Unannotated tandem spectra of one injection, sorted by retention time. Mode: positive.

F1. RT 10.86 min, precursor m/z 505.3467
505.3523 ... 1000; 503.3949 ... 77; 502.3909 ... 82; 465.3670 ... 47; 460.2883 ... 72
393.2151 ... 70; 275.2271 ... 68; 274.8049 ... 68; 169.0482 ... 100

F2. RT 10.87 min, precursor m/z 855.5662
855.5689 ... 1000; 853.5623 ... 125; 852.6000 ... 106; 798.5332 ... 104; 691.4487 ... 100
686.3908 ... 108; 517.3251 ... 98; 516.3242 ... 112; 477.3125 ... 161; 421.2564 ... 351
415.2257 ... 235; 387.2299 ... 123; 352.2211 ... 100; 184.0723 ... 233

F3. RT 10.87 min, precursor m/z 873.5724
873.5673 ... 1000; 871.6093 ... 77; 814.5606 ... 171; 813.5554 ... 280; 812.5297 ... 105
791.5744 ... 135; 753.5497 ... 88; 507.3068 ... 95; 465.2819 ... 72; 423.2484 ... 80
390.1962 ... 201; 372.1866 ... 101; 344.1819 ... 77; 184.0729 ... 225

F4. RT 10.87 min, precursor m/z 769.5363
769.5312 ... 815; 767.5385 ... 192; 766.5501 ... 166; 714.4888 ... 401; 712.4696 ... 171
709.5068 ... 184; 605.4000 ... 171; 421.2552 ... 203; 352.1761 ... 184; 334.1649 ... 355
316.1537 ... 182; 270.1472 ... 251; 242.1552 ... 284; 184.0743 ... 1000

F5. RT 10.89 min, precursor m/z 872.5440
872.5488 ... 1000; 869.5905 ... 51; 814.5533 ... 59; 813.5452 ... 163; 812.5273 ... 184
761.4299 ... 49; 640.3871 ... 50; 390.1923 ... 171; 373.1805 ... 86; 372.1791 ... 142
354.1674 ... 71; 344.1880 ... 110; 326.1762 ... 93; 299.1683 ... 46

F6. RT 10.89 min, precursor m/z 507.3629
507.3648 ... 1000; 505.3525 ... 112; 503.8136 ... 17; 503.5299 ... 24; 430.8598 ... 25
348.8228 ... 24

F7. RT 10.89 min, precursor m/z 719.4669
719.4692 ... 1000; 717.5705 ... 91; 717.5082 ... 82; 716.5118 ... 61; 684.3816 ... 63
609.3590 ... 74; 607.3435 ... 109; 589.3458 ... 105; 573.3812 ... 77; 533.2729 ... 95
363.1409 ... 80; 325.2744 ... 90; 313.2726 ... 67; 184.0747 ... 148

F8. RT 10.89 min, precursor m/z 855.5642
855.5700 ... 1000; 795.5452 ... 91; 605.4057 ... 133; 573.3922 ... 82; 517.3317 ... 108
516.3278 ... 182; 433.2329 ... 139; 421.2559 ... 146; 415.2214 ... 179; 387.2318 ... 148
370.2225 ... 115; 271.1865 ... 94; 219.1204 ... 100; 184.0749 ... 176

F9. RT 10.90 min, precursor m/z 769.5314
769.5361 ... 665; 765.5427 ... 152; 714.4817 ... 159; 654.4690 ... 140; 605.4053 ... 304
477.3213 ... 155; 430.2940 ... 201; 421.2563 ... 566; 369.2232 ... 182; 352.1680 ... 152
334.1656 ... 296; 332.1500 ... 217; 288.1592 ... 225; 184.0744 ... 1000

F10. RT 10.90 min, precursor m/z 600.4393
545.3793 ... 248; 493.2784 ... 193; 433.2575 ... 195; 412.2803 ... 180; 411.2738 ... 574
299.1488 ... 207; 281.1395 ... 253; 226.0806 ... 154; 225.0768 ... 1000; 207.0649 ... 355
179.0726 ... 356; 161.0605 ... 229; 151.0780 ... 163; 133.0653 ... 119

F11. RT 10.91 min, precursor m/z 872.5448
872.5480 ... 1000; 869.5883 ... 48; 814.5634 ... 45; 813.5414 ... 96; 812.5273 ... 142
752.5045 ... 60; 700.3979 ... 62; 391.1951 ... 68; 390.1905 ... 142; 372.1826 ... 99
345.1892 ... 42; 344.1855 ... 86; 326.1769 ... 59; 280.1703 ... 39

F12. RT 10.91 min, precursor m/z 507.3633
507.3650 ... 1000; 505.3512 ... 147; 395.2264 ... 54

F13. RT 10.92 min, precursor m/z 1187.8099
607.4106 ... 111; 606.4062 ... 354; 605.4024 ... 1000

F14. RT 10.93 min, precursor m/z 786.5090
786.5116 ... 1000; 727.5050 ... 82; 726.4917 ... 107; 705.5344 ... 48; 674.3856 ... 46
615.3756 ... 41; 614.3619 ... 67; 346.1671 ... 162; 328.1545 ... 53; 318.1682 ... 86
300.1582 ... 96; 273.1485 ... 44; 254.1537 ... 59; 184.0737 ... 70

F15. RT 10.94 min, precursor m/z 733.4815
733.4871 ... 1000; 730.5304 ... 167; 730.4423 ... 110; 673.4671 ... 154; 561.3388 ... 233
509.2297 ... 104; 383.2011 ... 115; 323.1120 ... 97; 235.0550 ... 94; 225.0721 ... 89
209.0829 ... 108; 184.0729 ... 281; 181.0802 ... 117; 181.0501 ... 127

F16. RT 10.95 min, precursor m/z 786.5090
786.5116 ... 1000; 727.5004 ... 54; 726.4887 ... 123; 666.4672 ... 51; 615.3718 ... 34
614.3648 ... 54; 364.1754 ... 49; 347.1700 ... 44; 346.1644 ... 192; 328.1554 ... 70
318.1710 ... 97; 300.1596 ... 110; 282.1502 ... 57; 184.0748 ... 41

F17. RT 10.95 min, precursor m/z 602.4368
602.4394 ... 1000; 600.4228 ... 385; 545.3790 ... 256; 493.2756 ... 108; 490.3123 ... 177
488.2996 ... 78; 433.2550 ... 201; 411.2743 ... 130; 321.1296 ... 106; 281.1368 ... 65
225.0766 ... 635; 207.0662 ... 333; 179.0712 ... 130; 161.0598 ... 221

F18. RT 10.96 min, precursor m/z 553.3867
553.3885 ... 1000; 551.6234 ... 202; 551.5115 ... 52; 551.3869 ... 74; 551.3501 ... 99
550.6307 ... 192; 314.3011 ... 43; 299.3113 ... 62; 284.2966 ... 90; 282.2858 ... 64
226.2513 ... 63; 221.1363 ... 67; 184.0716 ... 61; 117.0719 ... 72

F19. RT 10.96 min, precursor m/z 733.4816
733.4845 ... 1000; 731.6081 ... 119; 731.5280 ... 258; 730.5237 ... 283; 674.4698 ... 193
622.3969 ... 149; 561.3324 ... 198; 495.3218 ... 127; 492.3271 ... 137; 384.2095 ... 143
253.0697 ... 228; 235.0596 ... 136; 184.0729 ... 612; 181.0501 ... 147

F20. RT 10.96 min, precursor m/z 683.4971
683.4942 ... 1000; 681.4752 ... 119; 628.4546 ... 154; 626.4387 ... 206; 520.3682 ... 243
519.3658 ... 792; 516.3310 ... 278; 514.3157 ... 216; 494.3462 ... 200; 335.2173 ... 145
308.1520 ... 143; 290.1379 ... 121; 288.1259 ... 117; 280.1479 ... 153

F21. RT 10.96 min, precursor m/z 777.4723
777.4730 ... 724; 775.5283 ... 289; 774.5199 ... 387; 704.5103 ... 182; 421.2351 ... 210
420.2376 ... 437; 364.1737 ... 167; 346.1653 ... 324; 328.1558 ... 120; 318.1693 ... 288
300.1587 ... 285; 295.1175 ... 139; 277.1070 ... 250; 184.0739 ... 1000

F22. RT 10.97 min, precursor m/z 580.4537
411.2727 ... 530; 338.1987 ... 391; 337.2000 ... 301; 299.1481 ... 248; 282.1333 ... 325
281.1392 ... 668; 264.1237 ... 1000; 225.0760 ... 818; 220.0983 ... 256; 207.0650 ... 451
190.1246 ... 241; 179.0696 ... 447; 163.1113 ... 299; 161.0607 ... 379

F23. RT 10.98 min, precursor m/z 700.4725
700.4758 ... 1000; 641.4582 ... 66; 640.4520 ... 167; 589.3600 ... 45; 588.3504 ... 69
529.3337 ... 75; 528.3290 ... 195; 416.2015 ... 49; 321.1531 ... 59; 320.1497 ... 314
302.1410 ... 104; 292.1566 ... 67; 274.1443 ... 85; 256.1337 ... 92

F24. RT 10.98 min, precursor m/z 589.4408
589.4422 ... 1000; 587.5419 ... 38; 587.4103 ... 65; 503.3401 ... 49; 463.3019 ... 40
463.2452 ... 60; 392.2981 ... 63; 337.1125 ... 42; 243.1153 ... 44; 215.0829 ... 41
156.0741 ... 85

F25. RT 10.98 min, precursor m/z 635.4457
635.4473 ... 1000; 633.4365 ... 628; 524.3303 ... 90; 523.3272 ... 123; 522.3118 ... 92
521.3016 ... 55; 505.3145 ... 49; 412.1937 ... 66; 411.1938 ... 48; 409.1819 ... 87
393.1841 ... 49; 311.2608 ... 69; 287.1469 ... 51; 224.1068 ... 47

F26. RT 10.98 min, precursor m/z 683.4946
683.4954 ... 1000; 626.4417 ... 102; 571.3722 ... 120; 520.3685 ... 111; 519.3651 ... 531
514.3180 ... 87; 494.3381 ... 77; 431.2321 ... 104; 430.2946 ... 78; 392.2838 ... 89
391.2806 ... 103; 362.1947 ... 79; 335.2189 ... 183; 237.1010 ... 81

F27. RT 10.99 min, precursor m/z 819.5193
819.5194 ... 1000; 817.5593 ... 400; 816.5624 ... 586; 762.5359 ... 178; 760.5011 ... 181
759.5036 ... 240; 757.5406 ... 188; 756.5377 ... 138; 644.4173 ... 130; 603.4906 ... 119
587.3585 ... 127; 367.1371 ... 150; 316.2326 ... 143; 184.0738 ... 631

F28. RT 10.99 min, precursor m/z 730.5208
730.5219 ... 1000; 728.5021 ... 469; 727.5244 ... 164; 674.4666 ... 223; 673.4650 ... 439
621.3580 ... 244; 618.3995 ... 323; 562.3431 ... 266; 561.3401 ... 731; 449.2107 ... 545
279.0888 ... 375; 233.0781 ... 266; 207.1018 ... 216; 184.0721 ... 406

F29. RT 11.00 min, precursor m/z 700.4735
700.4763 ... 1000; 641.4586 ... 71; 640.4550 ... 169; 588.3509 ... 61; 529.3314 ... 52
528.3299 ... 155; 416.2057 ... 47; 321.1542 ... 46; 320.1511 ... 235; 302.1396 ... 77
292.1555 ... 45; 274.1449 ... 87; 256.1337 ... 64; 228.1396 ... 42

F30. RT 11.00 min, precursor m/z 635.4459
635.4495 ... 1000; 633.7138 ... 36; 633.4377 ... 483; 631.2221 ... 36; 524.3248 ... 127
523.3257 ... 99; 522.3125 ... 85; 521.3066 ... 165; 412.1967 ... 47; 411.1939 ... 49
409.1876 ... 51; 393.1855 ... 54; 311.2660 ... 38; 223.0662 ... 48

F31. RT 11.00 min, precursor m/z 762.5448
762.5483 ... 1000; 760.5732 ... 341; 759.5793 ... 336; 705.5437 ... 74; 648.4575 ... 75
647.4492 ... 74; 551.3778 ... 55; 536.3237 ... 55; 420.2371 ... 154; 364.1767 ... 79
347.1716 ... 68; 346.1628 ... 151; 300.1604 ... 59; 184.0734 ... 158

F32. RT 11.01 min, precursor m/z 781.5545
781.5563 ... 247; 779.5652 ... 201; 727.5115 ... 151; 726.4929 ... 455; 614.3683 ... 311
554.3364 ... 159; 420.2336 ... 163; 364.1763 ... 216; 346.1659 ... 1000; 328.1544 ... 213
318.1710 ... 281; 300.1594 ... 450; 282.1500 ... 310; 184.0743 ... 906

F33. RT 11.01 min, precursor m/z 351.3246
351.3265 ... 1000; 349.3113 ... 79; 349.2780 ... 77; 349.1787 ... 236; 349.1423 ... 69
335.3230 ... 85; 282.1584 ... 105; 183.1340 ... 125; 123.1203 ... 59; 99.0465 ... 61

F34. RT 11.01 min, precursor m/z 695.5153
640.4537 ... 694; 588.3513 ... 311; 528.3303 ... 454; 507.3527 ... 196; 506.3481 ... 195
416.2039 ... 159; 394.2244 ... 244; 320.1503 ... 1000; 302.1401 ... 334; 292.1566 ... 186
274.1417 ... 487; 256.1350 ... 521; 246.1488 ... 275; 228.1394 ... 186

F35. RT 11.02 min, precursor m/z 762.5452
762.5493 ... 1000; 760.5740 ... 243; 759.5718 ... 467; 648.4604 ... 51; 618.4732 ... 54
494.3052 ... 57; 420.2382 ... 89; 406.1945 ... 55; 346.1606 ... 76; 345.2121 ... 57
320.1439 ... 50; 305.1556 ... 53; 303.1465 ... 56; 184.0743 ... 216

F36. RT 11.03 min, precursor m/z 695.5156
640.4547 ... 543; 588.3486 ... 295; 528.3292 ... 502; 507.3533 ... 132; 506.3470 ... 317
416.2043 ... 254; 394.2217 ... 187; 320.1506 ... 1000; 302.1382 ... 325; 292.1543 ... 184
274.1437 ... 266; 256.1331 ... 433; 246.1496 ... 214; 228.1382 ... 169

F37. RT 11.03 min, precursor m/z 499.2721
499.2714 ... 177; 497.3889 ... 31; 367.2516 ... 32; 256.1272 ... 125; 255.1234 ... 765
200.0651 ... 68; 199.0601 ... 238; 182.0515 ... 113; 181.0503 ... 1000; 153.0559 ... 125
137.0612 ... 42; 135.0457 ... 47; 110.0676 ... 34; 109.0653 ... 220

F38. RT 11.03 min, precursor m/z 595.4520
595.4547 ... 1000; 593.3914 ... 82; 593.3118 ... 74; 395.2027 ... 49; 355.0727 ... 66
338.1964 ... 56; 313.2014 ... 85; 304.1156 ... 62; 297.0870 ... 56; 284.1403 ... 56
281.0445 ... 54; 264.1246 ... 70; 255.1540 ... 54; 225.0487 ... 77

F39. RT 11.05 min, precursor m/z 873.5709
873.5763 ... 1000; 814.5593 ... 203; 813.5554 ... 155; 812.5233 ... 131; 791.6025 ... 116
519.3595 ... 108; 461.2854 ... 104; 390.1884 ... 302; 382.2206 ... 104; 372.1832 ... 201
354.1692 ... 156; 344.1828 ... 133; 326.1816 ... 190; 184.0753 ... 162

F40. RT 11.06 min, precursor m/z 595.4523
595.4526 ... 1000; 593.6002 ... 72; 593.4500 ... 56; 593.3932 ... 100; 592.3859 ... 90
407.1901 ... 77; 350.1197 ... 69; 341.3597 ... 84; 315.2009 ... 78; 313.1949 ... 120
310.3051 ... 112; 276.1249 ... 70; 262.1010 ... 69; 133.0873 ... 56

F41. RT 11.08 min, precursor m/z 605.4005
605.4059 ... 551; 603.4579 ... 1000; 602.4441 ... 195; 462.3257 ... 94; 350.1960 ... 195
294.1365 ... 106; 277.1299 ... 84; 276.1242 ... 172; 225.0763 ... 96; 204.1385 ... 210
179.0677 ... 90; 174.1263 ... 74; 161.0641 ... 92; 121.0673 ... 76

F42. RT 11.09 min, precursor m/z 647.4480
647.4505 ... 1000; 645.4951 ... 12; 537.3311 ... 21; 536.3264 ... 36; 535.3243 ... 133
517.3082 ... 22; 425.2006 ... 9; 424.2061 ... 7; 423.2004 ... 61; 406.1935 ... 7
405.1868 ... 45; 311.0680 ... 9; 279.0858 ... 10; 163.0755 ... 7

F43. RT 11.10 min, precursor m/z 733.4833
733.4843 ... 1000; 731.5283 ... 72; 730.5291 ... 76; 674.4675 ... 51; 673.4632 ... 208
622.3645 ... 48; 621.3588 ... 77; 563.3436 ... 34; 562.3405 ... 62; 561.3380 ... 221
450.2174 ... 46; 449.2166 ... 86; 279.0840 ... 103; 184.0732 ... 55

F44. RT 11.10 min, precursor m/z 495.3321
493.4613 ... 61; 493.3643 ... 113; 384.2141 ... 71; 312.1874 ... 55; 257.9382 ... 70
256.1272 ... 118; 255.1219 ... 390; 254.0720 ... 121; 227.1330 ... 112; 200.0643 ... 66
199.0625 ... 337; 181.0504 ... 1000; 153.0529 ... 119; 109.0658 ... 267

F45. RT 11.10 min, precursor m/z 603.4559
603.4591 ... 1000; 601.5349 ... 61; 601.4686 ... 206; 600.4214 ... 75; 495.2966 ... 54
455.3393 ... 50; 350.1967 ... 49; 285.2108 ... 73; 279.1375 ... 44; 235.1697 ... 66
225.0765 ... 106; 207.0613 ... 47; 186.0822 ... 70

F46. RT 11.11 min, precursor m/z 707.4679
707.4713 ... 1000; 705.4575 ... 555; 704.5103 ... 130; 703.5051 ... 152; 595.3572 ... 116
409.2194 ... 244; 334.1462 ... 118; 297.0981 ... 368; 279.0884 ... 325; 251.0927 ... 126
235.1014 ... 188; 207.1055 ... 148; 205.0883 ... 148; 189.0938 ... 143

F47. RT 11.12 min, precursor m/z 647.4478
647.4503 ... 1000; 645.4837 ... 13; 537.3330 ... 18; 536.3251 ... 62; 535.3236 ... 303
517.3117 ... 25; 424.2055 ... 25; 423.1999 ... 90; 405.1884 ... 22; 311.0740 ... 20

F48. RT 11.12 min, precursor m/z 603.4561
603.4592 ... 1000; 601.4674 ... 230; 600.4405 ... 98; 433.2628 ... 50; 207.0797 ... 73

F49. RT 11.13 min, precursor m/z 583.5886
583.5911 ... 1000; 581.3766 ... 247; 565.4743 ... 40; 505.3563 ... 68; 469.2542 ... 83
396.2400 ... 53; 359.3442 ... 47; 333.3302 ... 45; 282.2718 ... 44; 267.3001 ... 59
174.1081 ... 58; 142.8718 ... 61

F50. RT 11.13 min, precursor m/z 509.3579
509.3581 ... 1000; 507.3323 ... 94; 507.2816 ... 70; 397.2330 ... 132; 381.2953 ... 55
339.2618 ... 62; 318.7947 ... 79; 247.1674 ... 77

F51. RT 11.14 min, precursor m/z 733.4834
733.4844 ... 1000; 731.5252 ... 64; 730.5254 ... 105; 675.4675 ... 41; 674.4644 ... 184
673.4646 ... 308; 621.3617 ... 105; 603.3436 ... 48; 562.3445 ... 39; 561.3374 ... 231
509.2344 ... 39; 449.2146 ... 82; 279.0870 ... 54; 184.0732 ... 57

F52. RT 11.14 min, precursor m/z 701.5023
701.5034 ... 1000; 590.3831 ... 72; 589.3786 ... 156; 588.3492 ... 46; 545.3922 ... 52
528.3297 ... 66; 487.3167 ... 64; 460.3123 ... 76; 459.3190 ... 235; 431.2480 ... 46
375.1978 ... 46; 320.1481 ... 86; 302.1371 ... 46; 274.1449 ... 108

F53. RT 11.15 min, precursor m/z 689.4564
689.4605 ... 1000; 687.4984 ... 157; 686.4451 ... 145; 685.4995 ... 79; 685.4292 ... 121
671.4407 ... 92; 659.4819 ... 83; 657.4813 ... 108; 619.4248 ... 77; 577.3286 ... 149
364.2534 ... 93; 321.1925 ... 108; 309.1323 ... 233; 236.1433 ... 79

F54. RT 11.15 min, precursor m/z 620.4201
620.4200 ... 1000; 618.4480 ... 157; 617.4419 ... 112; 563.3374 ... 98; 534.2778 ... 95
525.1827 ... 97; 508.2974 ... 210; 507.2939 ... 583; 495.3397 ... 89; 285.2440 ... 91
253.0704 ... 752; 240.2007 ... 92; 235.0592 ... 138; 181.0507 ... 133

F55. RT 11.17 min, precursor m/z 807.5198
807.5230 ... 1000; 805.5051 ... 414; 803.5377 ... 99; 747.5061 ... 227; 745.4875 ... 97
635.3676 ... 118; 392.1689 ... 97; 367.1780 ... 106; 312.1278 ... 141; 311.1134 ... 338
309.0981 ... 101; 305.1071 ... 97; 247.0985 ... 141; 184.0729 ... 412

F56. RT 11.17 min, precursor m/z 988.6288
988.6313 ... 1000; 986.6193 ... 229; 985.6295 ... 131; 984.6560 ... 113; 930.6178 ... 84
929.6182 ... 64; 928.6091 ... 139; 817.4866 ... 75; 506.2707 ... 68; 454.1751 ... 94
450.2270 ... 63; 432.2014 ... 123; 404.2036 ... 73; 375.1367 ... 87

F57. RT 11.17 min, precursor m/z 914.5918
914.5964 ... 1000; 912.5774 ... 67; 911.6470 ... 95; 910.6279 ... 83; 856.6003 ... 121
855.6005 ... 74; 855.5497 ... 93; 854.5671 ... 146; 794.5429 ... 106; 742.4446 ... 95
682.4249 ... 77; 418.1920 ... 88; 405.1246 ... 115; 267.0858 ... 70

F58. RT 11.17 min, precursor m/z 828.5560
828.5603 ... 1000; 825.4711 ... 66; 770.5377 ... 78; 769.5375 ... 79; 768.5323 ... 303
717.4337 ... 88; 716.4355 ... 78; 661.3922 ... 60; 657.4259 ... 106; 656.4190 ... 189
586.3038 ... 62; 544.2952 ... 66; 254.1606 ... 62; 184.0742 ... 121

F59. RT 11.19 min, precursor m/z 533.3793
533.3803 ... 1000; 531.3842 ... 176; 531.3519 ... 110; 530.4176 ... 103; 471.7962 ... 77
453.7769 ... 84; 422.2706 ... 89; 421.2592 ... 79; 318.7891 ... 60; 305.2459 ... 72
266.1787 ... 115; 205.1240 ... 72; 136.1168 ... 69; 117.0698 ... 70

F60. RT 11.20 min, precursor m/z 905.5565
905.5579 ... 1000; 903.5961 ... 588; 902.5941 ... 619; 901.5864 ... 112; 847.5576 ... 138
846.5423 ... 107; 845.5390 ... 147; 842.5782 ... 170; 424.2056 ... 93; 349.1283 ... 394
331.1157 ... 107; 303.1235 ... 162; 285.1140 ... 94; 257.1197 ... 110

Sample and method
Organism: Tunicata
MS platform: Bruker Maxis qTOF
Preparation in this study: Tunicate extracts analysed on a Bruker Maxis qTOF mass spectrometer.
Study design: Extracts of South African tunicates were profiled by LC-MS/MS for molecular networking. The runs are individual collected specimens with no designed comparison.
Sample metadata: setting: South Africa marine collection; material: tunicate extract; method: Bruker Maxis qTOF
Data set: South African Tunicate Collection
